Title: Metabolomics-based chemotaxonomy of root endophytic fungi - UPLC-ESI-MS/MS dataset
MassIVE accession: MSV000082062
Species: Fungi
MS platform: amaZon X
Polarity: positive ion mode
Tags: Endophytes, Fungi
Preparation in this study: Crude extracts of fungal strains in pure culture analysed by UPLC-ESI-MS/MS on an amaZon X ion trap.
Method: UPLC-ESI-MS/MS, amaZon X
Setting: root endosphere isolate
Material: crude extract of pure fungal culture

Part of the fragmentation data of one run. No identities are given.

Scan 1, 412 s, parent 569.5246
511.1473	4.6;
510.0486	81.5;
509.1257	100.0;
508.1143	2.1;
494.0533	7.1;
411.9270	2.3;
390.0546	14.1;
389.8347	2.3;
353.9310	7.7;
353.0170	13.8;
304.9594	2.5;
265.9904	3.6;
199.0517	2.1

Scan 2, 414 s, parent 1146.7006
1130.4014	56.8;
1129.6033	78.3;
1129.2825	76.3;
1127.8850	72.6;
1101.8051	50.5;
1101.1023	100.0;
980.2094	52.1;
965.3558	49.3;
930.8970	85.2;
891.5563	69.5;
853.2723	52.8;
703.0217	53.8;
621.2096	72.3;
610.8348	54.3

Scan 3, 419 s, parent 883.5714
867.4697	6.6;
864.4202	12.7;
838.3932	8.1;
829.1781	6.0;
592.2513	9.0;
591.3541	7.2;
591.1740	20.8;
557.1094	6.5;
440.9367	9.7;
430.0849	12.7;
429.0518	100.0;
411.9859	6.4;
411.0135	9.9;
410.1640	12.6

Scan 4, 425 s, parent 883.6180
866.3495	26.3;
865.5081	9.8;
865.2207	11.4;
864.4354	23.7;
832.3005	8.3;
737.2522	13.1;
714.0928	11.0;
600.0846	10.0;
591.2542	31.8;
496.0777	9.0;
430.0857	22.2;
429.0653	100.0;
410.0793	15.8;
346.9304	8.2

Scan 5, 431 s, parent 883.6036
866.3224	49.7;
865.2971	50.2;
864.3278	25.3;
857.7031	14.7;
781.1157	14.2;
698.2338	15.1;
696.1168	14.6;
591.3116	20.5;
535.1160	14.3;
530.0337	15.7;
472.9772	17.5;
430.1110	67.7;
429.0790	100.0;
411.0110	19.9

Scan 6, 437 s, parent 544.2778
527.0976	21.3;
526.0311	41.1;
502.0540	15.8;
501.0768	16.0;
475.0110	47.5;
474.0545	100.0;
336.0247	13.9;
335.8762	14.9;
325.0524	14.2;
323.9008	40.2;
305.8308	36.1;
287.9171	12.6;
241.8749	13.9;
219.9748	12.8

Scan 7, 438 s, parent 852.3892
771.1766	24.7;
770.2333	37.0;
737.4115	20.9;
707.3921	45.5;
706.3802	100.0;
616.0103	38.2;
614.0311	70.0;
604.0071	31.8;
602.0525	79.2;
600.0248	34.8;
556.1926	18.3;
545.9868	82.4;
544.8954	25.7;
543.9974	70.5

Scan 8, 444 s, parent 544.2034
527.1625	22.9;
525.9705	100.0;
524.8342	20.8;
493.9589	9.0;
474.0859	39.9;
462.0218	21.3;
457.0531	23.9;
381.2168	11.2;
380.9914	14.6;
323.8678	8.9;
323.2423	15.3;
305.9297	28.2;
305.7388	8.3;
262.7720	8.5

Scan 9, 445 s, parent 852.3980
835.4048	27.4;
834.5657	25.8;
834.3683	58.7;
833.2371	98.1;
832.2953	22.7;
707.3734	100.0;
706.2964	98.1;
633.2722	23.0;
617.9596	25.6;
577.0845	24.8;
472.9576	44.7;
463.8966	28.1;
436.9082	22.2;
331.2094	27.2

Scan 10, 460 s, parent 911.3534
892.4039	4.0;
468.0843	21.4;
467.1075	100.0;
466.1596	5.1;
465.1217	12.2

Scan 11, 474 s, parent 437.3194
420.9634	6.8;
406.9241	2.4;
376.8955	7.0;
353.9285	11.9;
347.0516	6.5;
303.9444	26.8;
302.9354	100.0

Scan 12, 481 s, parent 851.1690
831.3936	2.5;
707.5206	4.1;
707.3052	9.3;
706.3969	18.1;
688.3317	2.5;
654.3093	2.6;
492.9906	2.4;
437.9741	14.3;
436.9205	100.0;
398.1476	2.7;
267.1479	2.1

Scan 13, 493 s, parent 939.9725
922.4492	12.8;
921.3389	15.6;
904.4549	5.9;
895.1794	6.1;
894.1233	5.8;
863.5255	6.8;
858.0178	8.3;
857.4902	6.4;
764.5535	6.9;
572.4356	8.1;
524.1996	7.3;
482.1581	22.4;
481.0764	100.0;
436.9732	9.1

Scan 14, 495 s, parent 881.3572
863.5444	17.5;
862.0566	13.8;
836.3354	15.3;
758.3658	31.4;
748.1393	23.4;
735.3959	12.8;
709.7093	13.5;
694.0862	14.2;
497.1805	15.2;
467.1493	22.0;
438.9332	33.9;
438.0136	22.2;
436.9661	100.0;
422.0351	20.8

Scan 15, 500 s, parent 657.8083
641.2419	46.6;
640.2809	100.0;
639.3318	74.0;
638.7913	21.4;
622.2056	25.1;
528.2300	17.0;
511.1609	26.4;
493.1263	19.8;
450.9567	40.8;
444.1158	19.4;
425.8554	21.2;
398.0370	23.9;
299.9285	24.7;
231.9619	27.7

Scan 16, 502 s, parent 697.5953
681.4203	46.8;
679.3375	100.0;
664.4166	20.0;
663.6220	19.5;
662.3057	22.2;
659.9284	17.5;
618.3758	29.8;
614.8912	35.1;
553.2057	26.0;
552.0552	20.9;
534.1016	22.4;
533.1696	21.7;
405.8839	18.8;
222.9285	19.3

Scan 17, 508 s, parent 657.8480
642.2252	60.1;
641.2748	100.0;
640.3516	43.9;
639.2462	87.5;
628.5167	64.6;
626.9280	54.6;
579.1150	39.5;
566.1468	98.4;
511.2413	55.4;
497.2098	71.2;
488.0563	84.3;
444.1400	66.3;
396.0217	54.6;
380.1157	45.8

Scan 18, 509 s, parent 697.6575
681.1803	48.9;
680.3124	75.0;
679.2619	45.7;
678.3074	57.4;
669.4595	30.1;
654.4275	40.1;
653.2282	100.0;
652.1799	34.1;
650.1083	42.4;
636.2718	39.4;
617.2475	29.3;
600.4891	28.2;
551.1613	94.0;
360.9700	60.0

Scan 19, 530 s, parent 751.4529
734.0212	40.5;
733.0264	100.0;
732.3351	7.4;
719.9926	6.6;
719.1181	7.8;
715.0437	11.0;
702.9803	7.0;
689.1465	5.8;
687.9912	6.0;
655.6155	5.6;
589.1158	5.6;
423.1716	6.4;
394.7408	5.6;
394.1363	21.7

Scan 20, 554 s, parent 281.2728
195.1509	10.1;
194.8969	6.1;
167.9822	100.0;
167.0138	39.6;
163.0477	13.4;
154.9462	9.3;
152.9976	22.9;
148.9595	9.1;
140.9277	10.5;
137.0766	12.7;
135.0844	6.4;
125.0064	57.0;
122.9754	8.5;
109.1450	32.4

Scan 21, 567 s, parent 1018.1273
999.5844	100.0;
998.6507	82.5;
982.3508	80.0;
972.4471	91.9;
971.2137	67.9;
970.4904	56.2;
933.1783	54.6;
918.4915	57.0;
893.4507	64.5;
845.3044	52.0;
631.4257	56.9;
615.0436	91.3;
590.9905	67.4;
560.1162	56.2

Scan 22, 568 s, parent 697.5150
681.2290	21.1;
680.2826	30.9;
679.4134	25.5;
664.3926	14.4;
654.3414	33.4;
653.2975	29.4;
652.3068	100.0;
610.3224	14.5;
571.2418	21.0;
570.2183	28.5;
569.2466	53.9;
553.1327	12.2;
551.1633	39.9;
438.0875	12.5

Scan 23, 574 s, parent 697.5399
681.2560	52.6;
680.1492	38.1;
662.6780	34.4;
654.2632	61.1;
652.2410	46.3;
651.2102	38.5;
610.3033	94.2;
594.1786	35.2;
569.2982	52.2;
434.9508	79.7;
398.9607	53.5;
314.1460	100.0;
278.8970	39.0;
252.8032	33.4

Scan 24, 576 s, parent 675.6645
658.0330	24.8;
657.2746	100.0;
656.3935	37.6;
637.5024	21.5;
619.3346	14.7;
588.1160	13.3;
506.9376	22.6;
503.0220	15.2;
468.2099	36.5;
451.0017	16.1;
394.9281	14.1;
366.9422	19.5;
330.8967	17.5;
296.1778	25.6

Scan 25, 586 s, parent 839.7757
823.4531	25.3;
822.4753	57.6;
821.4270	100.0;
820.9081	3.9;
805.5790	4.9;
805.3278	5.5;
804.4065	12.3;
803.3890	5.1;
660.3482	12.2;
659.3075	38.1;
641.3013	4.3;
609.3292	3.6;
591.2430	10.7;
590.3137	9.0

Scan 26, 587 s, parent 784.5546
767.7780	64.8;
767.5071	65.8;
765.1782	43.6;
756.1456	50.3;
750.4574	100.0;
706.2724	58.2;
703.1783	62.2;
702.2706	78.7;
628.1497	43.4;
530.0312	43.7;
512.1155	44.0;
494.1156	51.5;
454.1157	45.9;
293.0882	50.5

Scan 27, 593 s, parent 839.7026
823.4420	29.7;
822.5253	54.0;
821.6033	31.8;
821.3995	100.0;
804.5546	25.2;
804.3889	30.4;
793.4679	35.1;
692.3646	25.2;
668.3341	25.8;
662.2109	44.1;
660.1905	25.9;
659.5211	34.3;
414.9593	24.8;
397.9285	32.5

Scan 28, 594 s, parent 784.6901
767.4819	58.3;
766.5208	93.2;
739.4031	60.4;
738.1162	60.3;
721.3032	62.5;
705.3068	100.0;
699.2370	60.0;
687.2376	93.2;
621.3328	64.2;
611.9283	58.3;
451.3345	59.8;
375.0220	61.7;
283.1157	56.4;
262.9907	62.7

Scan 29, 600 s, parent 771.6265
755.5409	15.7;
752.3940	48.9;
686.2396	21.6;
685.3109	100.0;
645.2363	21.8;
614.1711	24.4;
551.0693	21.7;
537.9958	15.3;
523.1274	31.0;
507.0583	27.0;
476.1159	18.5;
346.1026	21.0;
330.9487	15.5;
300.9913	17.7

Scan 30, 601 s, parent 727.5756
711.3109	28.2;
709.4022	38.1;
708.4891	59.8;
645.1899	38.9;
641.2559	100.0;
602.1473	21.4;
601.1943	41.5;
599.2487	24.5;
548.0219	22.2;
463.0330	60.8;
425.0894	23.4;
418.9571	21.5;
374.9500	34.5;
357.9907	27.3

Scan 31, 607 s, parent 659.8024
643.2628	39.0;
642.3243	100.0;
641.3584	31.8;
624.3036	7.9;
514.2377	7.5;
513.2133	20.4;
428.1220	19.4;
377.1031	20.5;
359.1385	22.4;
341.1069	7.3;
304.1042	12.1;
303.1074	42.2;
232.0467	22.3;
214.0041	7.9

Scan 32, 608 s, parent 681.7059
665.2827	34.4;
664.3121	100.0;
638.3620	13.4;
637.3096	44.0;
636.3271	92.8;
594.3080	8.2;
566.2828	6.4;
555.2227	8.0;
554.2852	27.3;
553.2429	84.5;
536.2063	16.9;
535.2448	51.3;
534.2783	14.8;
404.9995	8.5

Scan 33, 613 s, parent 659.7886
644.3191	11.8;
643.3165	34.5;
642.2819	100.0;
641.3490	46.0;
624.2598	9.1;
513.2420	19.3;
428.1454	21.4;
377.0994	23.3;
360.1198	9.6;
359.1256	16.7;
304.1334	11.3;
303.1571	32.9;
231.9813	22.9;
213.9796	10.0

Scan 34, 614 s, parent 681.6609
666.2838	25.8;
665.3240	41.1;
664.3404	87.9;
638.3365	47.3;
637.3232	46.4;
636.3036	100.0;
555.2690	39.3;
554.2596	35.3;
553.2670	89.5;
537.2506	15.6;
536.2787	26.2;
535.2656	55.8;
534.2792	17.0;
404.9953	16.1

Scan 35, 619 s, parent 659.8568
644.3358	31.8;
643.3005	41.7;
642.3199	100.0;
641.3197	37.8;
513.2137	28.4;
495.1576	12.8;
430.1420	15.5;
428.0905	13.4;
402.1460	13.1;
377.0932	15.8;
359.0988	18.6;
303.1129	46.9;
231.9951	31.9;
213.9675	14.2

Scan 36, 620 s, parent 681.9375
666.3431	48.6;
665.3780	25.4;
664.3334	100.0;
639.3485	34.6;
638.3589	75.4;
637.3256	43.3;
636.3129	95.8;
556.2675	18.0;
555.2767	64.3;
554.2960	36.5;
553.2290	85.3;
537.2438	57.0;
536.2405	37.7;
535.2347	56.3

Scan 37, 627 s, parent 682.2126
666.3539	22.6;
665.3484	20.7;
664.3102	100.0;
639.3058	16.6;
638.3441	58.6;
637.2800	29.2;
636.3588	15.9;
636.2408	65.1;
555.2499	49.6;
554.1852	23.1;
553.2203	92.2;
537.2035	42.4;
536.2432	23.9;
535.2611	53.8

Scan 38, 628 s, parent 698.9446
682.3190	72.8;
681.2679	61.0;
681.0676	61.0;
680.4033	75.2;
679.2476	54.1;
672.3968	57.1;
664.3555	79.6;
654.2714	100.0;
652.3314	98.5;
569.2352	65.0;
555.2040	82.8;
554.1983	74.7;
551.1760	63.7;
323.9500	77.8

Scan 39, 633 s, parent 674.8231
658.3185	18.0;
657.2897	36.5;
656.3429	100.0;
520.2074	29.8;
515.1987	15.6;
514.2041	25.7;
513.1956	63.8;
495.1638	21.4;
428.0984	41.9;
377.1261	28.2;
359.1087	22.6;
304.1503	18.1;
303.1069	74.7;
247.0085	87.4

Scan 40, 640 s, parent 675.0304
658.2421	50.6;
657.3146	58.2;
656.3038	74.3;
515.1943	26.5;
514.1866	23.9;
513.2195	66.0;
495.1846	21.0;
428.0879	44.9;
377.0944	21.1;
359.1218	19.4;
304.1078	18.6;
303.1398	100.0;
247.0146	80.7;
228.9681	21.3

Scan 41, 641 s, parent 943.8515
934.4916	63.6;
925.5478	61.4;
925.2231	39.5;
924.1204	40.4;
908.5363	41.5;
831.1485	42.4;
817.1298	40.3;
544.0947	44.0;
518.1467	46.3;
487.3694	38.5;
484.0369	37.9;
483.1153	91.1;
467.9948	43.0;
466.9236	100.0

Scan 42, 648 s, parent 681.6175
664.2622	41.6;
638.3454	26.3;
636.2953	55.4;
598.1477	30.6;
596.1537	30.2;
595.2302	44.6;
580.0850	37.9;
553.2473	100.0;
417.2092	41.2;
360.8413	64.5;
341.1781	32.1;
334.0844	29.9;
236.8657	36.5;
221.8967	45.6

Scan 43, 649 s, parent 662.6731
551.1119	4.3;
550.1400	26.3;
549.1693	100.0;
477.1288	4.0;
467.0809	3.5;
463.0706	3.5;
450.0637	7.5;
449.0701	32.4;
354.0046	10.0;
338.0439	2.8;
336.9784	21.4;
336.0138	84.1;
236.0055	3.5;
218.0104	10.1

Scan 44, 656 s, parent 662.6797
551.1730	4.0;
550.1757	27.9;
549.1699	100.0;
467.0698	2.3;
450.0323	9.7;
449.0604	30.1;
354.0199	10.5;
338.0447	3.7;
336.9925	19.0;
336.0173	91.0;
236.0061	2.4;
218.0005	13.3;
196.0844	2.2

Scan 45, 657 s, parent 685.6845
667.5601	5.4;
666.6127	10.4;
642.2744	4.5;
641.2473	32.5;
640.2772	100.0;
612.2635	3.0;
528.1609	2.1;
527.2145	2.7;
427.0811	4.8;
214.0419	6.7;
196.0275	15.0

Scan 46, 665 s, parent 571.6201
555.3528	2.7;
555.1434	2.7;
554.2412	31.4;
553.2319	100.0;
487.1412	2.8;
486.1460	9.7;
468.1212	4.6;
398.1524	6.2;
355.1354	3.0;
344.1067	5.1;
343.0778	31.2;
276.9963	9.6;
251.9551	3.6;
250.9807	27.1

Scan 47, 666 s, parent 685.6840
668.6389	2.8;
668.4299	3.3;
667.5868	19.9;
666.5768	39.7;
642.2585	6.1;
641.2701	29.3;
640.2775	100.0;
612.3224	2.7;
561.2427	3.6;
527.1885	3.1;
444.9789	2.4;
427.1020	3.4;
213.9830	5.7;
196.0435	14.1

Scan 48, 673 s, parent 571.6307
569.8428	30.7;
555.3118	36.8;
554.3790	30.3;
554.0217	15.8;
553.1924	100.0;
551.9917	26.4;
540.2408	30.0;
511.0890	23.5;
342.0529	32.9;
314.9275	12.7;
248.0847	15.2;
232.8342	14.4;
226.8654	14.2;
217.0525	14.5

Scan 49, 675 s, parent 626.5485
557.2159	6.2;
556.2820	32.0;
555.2271	100.0;
554.3070	10.7;
538.3284	2.6;
538.1744	4.2;
537.2335	9.0;
470.0738	6.6;
452.1266	4.0;
451.1384	5.5;
424.1269	8.9;
349.8973	6.5;
293.9114	3.8;
278.9505	3.5

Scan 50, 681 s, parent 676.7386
564.1921	29.2;
563.1844	100.0;
550.1909	10.7;
549.1665	45.1;
463.0811	31.2;
449.0781	15.1;
368.0130	6.0;
353.9626	8.9;
351.0320	12.0;
350.0110	44.7;
337.0072	14.1;
335.9969	89.7;
232.0167	7.9;
218.0260	9.0

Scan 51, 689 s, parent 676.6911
564.1883	25.2;
563.1975	100.0;
550.1288	12.0;
549.1700	47.3;
463.0856	27.6;
449.0847	12.4;
368.0319	4.2;
354.0352	10.1;
351.0295	6.7;
350.0048	42.7;
336.9867	17.3;
336.0349	77.6;
232.0207	7.9;
217.9869	11.7

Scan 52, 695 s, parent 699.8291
682.5860	4.2;
656.2939	6.8;
655.2840	36.4;
654.3121	100.0;
626.3370	2.7;
441.0609	2.6;
228.0063	2.8;
213.9775	3.3;
210.0350	10.8;
196.0305	5.2

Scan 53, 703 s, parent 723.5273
721.3399	3.5;
706.7028	2.1;
706.5066	7.2;
705.4431	5.2;
704.6093	3.1;
688.5837	2.2;
443.1993	2.2;
425.0237	14.5;
392.9972	5.4;
314.1139	12.4;
313.1172	100.0

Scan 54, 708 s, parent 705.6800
688.5018	29.8;
687.6939	18.7;
687.3157	15.5;
686.5794	35.5;
659.3218	11.7;
645.2869	25.1;
632.2721	14.3;
580.0765	12.8;
449.0074	18.9;
425.0168	12.6;
355.1468	11.4;
313.1328	100.0;
298.9955	15.3;
280.0530	15.3

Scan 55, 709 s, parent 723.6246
707.5706	70.4;
706.4922	91.9;
705.6577	34.9;
705.3309	38.0;
704.5338	68.4;
688.5252	25.1;
640.3553	32.3;
640.1592	41.6;
538.1712	23.8;
466.1980	38.3;
425.1729	33.0;
313.2387	53.7;
312.9928	100.0;
269.9380	26.1

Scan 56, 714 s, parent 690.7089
578.2126	12.0;
577.2238	60.0;
564.1985	27.8;
563.2235	100.0;
477.1610	14.2;
464.0979	6.3;
463.0959	25.7;
368.0221	11.4;
351.0337	18.1;
350.0557	84.1;
337.0201	8.2;
336.0275	39.7;
232.0535	13.8;
218.0102	6.2

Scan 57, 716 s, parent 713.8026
670.2678	4.3;
669.2516	36.5;
668.3508	100.0;
640.3856	2.2;
541.2466	4.4;
458.9745	2.1;
455.1091	2.2;
441.1169	2.4;
228.0736	6.1;
214.0437	3.1;
211.0216	2.4;
210.0703	18.5

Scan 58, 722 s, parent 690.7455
578.2130	12.7;
577.1962	52.3;
564.2185	27.0;
563.1899	100.0;
477.1240	12.2;
464.0516	5.8;
463.1030	21.9;
368.0202	10.3;
351.0073	19.8;
350.0263	86.1;
337.0639	7.0;
336.0130	42.7;
232.0569	11.9;
218.0301	6.2

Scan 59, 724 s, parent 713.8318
670.2833	6.4;
669.2853	30.5;
668.3339	100.0;
640.2660	2.1;
541.1940	3.7;
441.0740	2.4;
228.0124	5.4;
211.0374	2.3;
210.0455	17.2

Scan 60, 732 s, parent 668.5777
557.2885	3.8;
556.2692	40.5;
555.2715	100.0;
554.2786	16.8;
553.2302	9.3;
541.1879	4.0;
537.2567	2.9;
470.1992	3.9;
424.1588	2.9;
391.9973	5.9;
278.9381	3.8;
210.1373	2.3;
209.9868	6.8;
195.9853	2.6

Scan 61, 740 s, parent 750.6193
734.5602	7.8;
733.4620	7.5;
732.4333	5.8;
731.3813	5.7;
720.7101	3.5;
710.3351	3.7;
709.3785	7.0;
698.1088	4.5;
691.3444	3.7;
688.5127	3.3;
669.2844	44.4;
668.3266	100.0;
570.4150	5.4;
388.1473	3.7

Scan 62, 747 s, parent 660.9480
642.5952	6.5;
642.3953	12.5;
641.3633	6.3;
615.2604	3.2;
594.1744	4.2;
578.0021	4.2;
577.1329	3.3;
561.1367	5.1;
383.1757	2.9;
382.0861	7.1;
381.1633	22.3;
380.1349	100.0;
379.0701	3.1;
378.1292	12.0

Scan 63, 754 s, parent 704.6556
702.5825	6.9;
685.3170	3.4;
579.2421	4.6;
578.1945	24.9;
577.2143	87.6;
495.0823	3.6;
478.1286	4.7;
477.1168	24.5;
368.0468	10.7;
363.9300	2.5;
350.9876	17.4;
350.0178	100.0;
250.0060	4.7;
231.9967	17.4

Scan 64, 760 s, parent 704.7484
579.2245	4.4;
578.2108	30.3;
577.2145	100.0;
478.1104	5.5;
477.1046	23.9;
368.9827	2.4;
368.0409	12.5;
352.0196	2.1;
350.9929	17.2;
350.0048	85.9;
249.9911	3.2;
233.0440	2.4;
232.0155	13.4

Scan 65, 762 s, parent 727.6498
707.2357	4.9;
706.8365	3.1;
705.8871	3.1;
695.3804	3.1;
683.2785	32.9;
682.3401	100.0;
555.2080	4.3;
455.1059	4.9;
454.1404	3.3;
453.1486	9.7;
436.1060	8.3;
435.1396	17.2;
228.0787	8.4;
210.0263	19.4

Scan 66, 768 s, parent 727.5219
708.2809	9.5;
707.2917	14.0;
684.3653	5.4;
683.3234	27.6;
682.3054	100.0;
555.1757	7.1;
454.0710	12.3;
453.1049	28.2;
436.1635	20.3;
435.1466	48.2;
417.0907	4.8;
228.0642	5.5;
211.0481	6.5;
210.0309	19.6

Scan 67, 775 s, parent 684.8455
668.6732	11.7;
667.5766	42.1;
666.6002	100.0;
649.5614	2.9;
648.6895	2.6;
648.4408	5.9;
619.5514	2.0;
597.2982	3.2;
404.9525	2.2;
373.1978	2.2;
349.0013	4.9;
282.1117	2.2;
265.1520	2.2

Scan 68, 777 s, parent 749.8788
732.5494	17.1;
731.3972	14.2;
730.4679	7.3;
709.2603	40.7;
668.3281	8.5;
608.2902	6.1;
589.3964	8.6;
588.3892	20.6;
571.3574	35.4;
570.4024	100.0;
470.1864	7.4;
469.1695	6.1;
410.1729	7.1;
290.9607	9.0

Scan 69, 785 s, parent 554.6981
536.2448	23.2;
535.3036	19.0;
474.0923	27.5;
442.1468	24.7;
363.1470	17.0;
334.9709	20.7;
311.1076	100.0;
299.1489	28.8;
298.1169	48.9;
284.0917	21.3;
283.1490	55.8;
271.0768	25.8;
270.1050	44.3;
192.9905	29.1

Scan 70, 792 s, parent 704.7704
687.4627	27.7;
686.4319	37.7;
667.1500	25.5;
643.3589	27.3;
606.2835	31.4;
577.2404	34.4;
484.2030	100.0;
452.1947	36.4;
407.0763	22.5;
367.0547	31.9;
354.0844	26.3;
351.0335	21.8;
350.0422	43.0;
296.1746	49.0

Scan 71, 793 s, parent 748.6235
732.5770	100.0;
730.3649	64.0;
728.3038	31.3;
713.3660	34.9;
668.3369	76.9;
647.4752	30.8;
591.4918	29.7;
494.1483	52.6;
469.2641	36.8;
468.1303	32.7;
467.0352	32.0;
464.0219	29.7;
463.0196	71.2;
226.9595	35.6

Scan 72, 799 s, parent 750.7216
733.5564	5.6;
733.2850	5.9;
732.4606	8.4;
731.2942	5.6;
710.2953	35.4;
709.2842	100.0;
669.2540	6.1;
668.2804	6.8;
610.3799	5.3;
609.2631	24.2;
570.3874	6.9;
494.2271	8.5;
493.0458	7.0;
470.3351	6.5

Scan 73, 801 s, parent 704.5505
688.5526	57.3;
687.3074	59.1;
686.5959	58.9;
684.5537	63.1;
673.3722	52.3;
660.4135	55.3;
659.2833	50.7;
635.2341	54.0;
580.3906	81.5;
532.1637	54.4;
484.1410	67.9;
419.0350	100.0;
367.0948	68.9;
350.0845	46.2

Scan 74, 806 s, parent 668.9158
649.4235	3.3;
358.1818	2.2;
312.1640	19.3;
311.1290	100.0;
285.0876	2.3;
284.1677	14.4;
283.1480	94.5

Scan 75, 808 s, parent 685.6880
668.6304	11.8;
667.5963	40.0;
666.6005	100.0;
649.6469	3.0;
648.5063	4.0;
282.0983	3.2

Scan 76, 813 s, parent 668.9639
653.4282	15.0;
652.4364	17.4;
636.4368	14.9;
611.2673	31.2;
567.1819	24.7;
511.1469	16.0;
388.9399	30.7;
335.0158	50.6;
334.0574	24.2;
312.1924	30.5;
311.1805	100.0;
284.1193	25.4;
283.0430	95.1;
265.1467	17.6

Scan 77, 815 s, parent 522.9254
503.2408	8.2;
490.9903	10.2;
487.1174	5.8;
478.0221	16.5;
440.1476	15.3;
424.8646	4.4;
395.1146	4.6;
300.1467	18.5;
299.1799	9.7;
298.2354	100.0;
283.0574	12.8;
271.1320	20.7;
270.2520	89.1;
268.3030	16.5

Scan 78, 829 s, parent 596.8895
595.2141	23.2;
578.4133	64.4;
551.4591	29.0;
550.3340	21.9;
540.2405	25.4;
524.1781	21.7;
417.1469	33.0;
378.3658	60.8;
319.1468	53.2;
316.8984	24.3;
315.0842	21.9;
311.0508	100.0;
308.9910	35.2;
223.8968	21.7

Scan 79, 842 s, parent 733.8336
716.5693	89.7;
714.3969	83.0;
691.3663	61.1;
689.4595	65.6;
677.4780	84.6;
651.0549	67.2;
615.3354	74.9;
573.4066	100.0;
571.3148	78.3;
547.1394	62.3;
475.1468	52.8;
463.2718	66.0;
277.9284	70.4;
217.0219	51.4

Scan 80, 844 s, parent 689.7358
622.4661	100.0;
609.3698	45.4;
606.4286	43.2;
605.0555	52.9;
575.4908	94.7;
562.3345	45.8;
531.4243	48.6;
520.2717	58.7;
451.9913	71.6;
427.0533	41.8;
414.9278	46.5;
409.0002	99.4;
350.0257	41.5;
208.9960	44.9

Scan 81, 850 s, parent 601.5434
585.3465	5.8;
584.5304	5.8;
584.3026	7.1;
583.3862	46.2;
583.0299	9.2;
582.3709	100.0;
567.4905	14.7;
565.5793	18.7;
564.4276	19.3;
415.0303	11.6;
412.1152	5.2;
300.2087	5.8;
260.9594	11.5;
191.0219	12.3

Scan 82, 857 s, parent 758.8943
757.3795	3.4;
739.2849	2.3;
673.5229	3.7;
500.2390	2.2;
499.2138	9.6;
498.2208	48.2;
497.2043	9.7;
496.1819	39.8;
481.1812	27.2;
480.2079	100.0;
479.1885	28.1;
478.1961	91.2;
390.9955	6.0;
236.0125	4.3

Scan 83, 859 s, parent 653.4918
651.4109	51.8;
619.3837	68.5;
617.4039	20.7;
616.4454	30.3;
609.1169	16.5;
607.9285	14.7;
607.2855	16.2;
585.2733	16.1;
566.5688	17.7;
373.9643	21.5;
372.9917	100.0;
355.1782	24.5;
317.0468	51.0;
220.2408	16.1

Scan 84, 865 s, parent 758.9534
757.2349	30.3;
691.2056	33.8;
678.6484	27.3;
591.4309	33.7;
576.3016	23.7;
575.2830	85.5;
517.0531	30.3;
499.2039	27.1;
496.2311	37.6;
480.1749	89.9;
479.1619	64.4;
478.1662	100.0;
375.1469	28.7;
325.8969	25.3

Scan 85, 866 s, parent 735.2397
733.5471	5.1;
655.1763	6.7;
654.2866	36.8;
653.3221	100.0;
533.1066	5.4;
520.2186	17.6;
519.8850	6.3;
519.2194	56.4;
517.1505	6.7;
515.2343	5.5;
502.2191	26.6;
501.2170	72.5;
386.1669	6.8;
385.1571	23.6

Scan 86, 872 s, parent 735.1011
733.4620	100.0;
716.3864	66.7;
674.4905	20.8;
654.4241	92.1;
653.8705	28.2;
520.3464	19.8;
520.0162	27.3;
517.1875	25.8;
503.1016	49.1;
502.1786	95.6;
501.0317	24.1;
468.0014	21.7;
423.2114	20.3;
277.8362	21.3

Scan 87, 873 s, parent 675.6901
658.0230	63.4;
657.3799	79.7;
656.5842	50.8;
592.2349	76.4;
574.9611	74.2;
563.3793	81.0;
555.2861	72.7;
532.3666	59.7;
503.2572	92.9;
497.1156	74.5;
454.2458	52.4;
418.8968	59.3;
393.8969	60.5;
350.3104	100.0

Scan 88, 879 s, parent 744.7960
666.2830	2.2;
665.3582	8.5;
664.3646	45.0;
663.3721	100.0;
608.3032	3.5;
607.2678	10.7

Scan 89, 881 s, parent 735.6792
656.3224	2.2;
655.3504	13.7;
654.3024	58.4;
653.3726	100.0;
533.2092	6.1

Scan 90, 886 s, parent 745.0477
665.4490	11.3;
664.3563	51.9;
663.3773	100.0;
662.5624	2.0;
608.1615	3.8;
607.2902	10.8

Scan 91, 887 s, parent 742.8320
664.3396	29.3;
663.3671	100.0;
608.2327	6.6;
607.3207	15.0
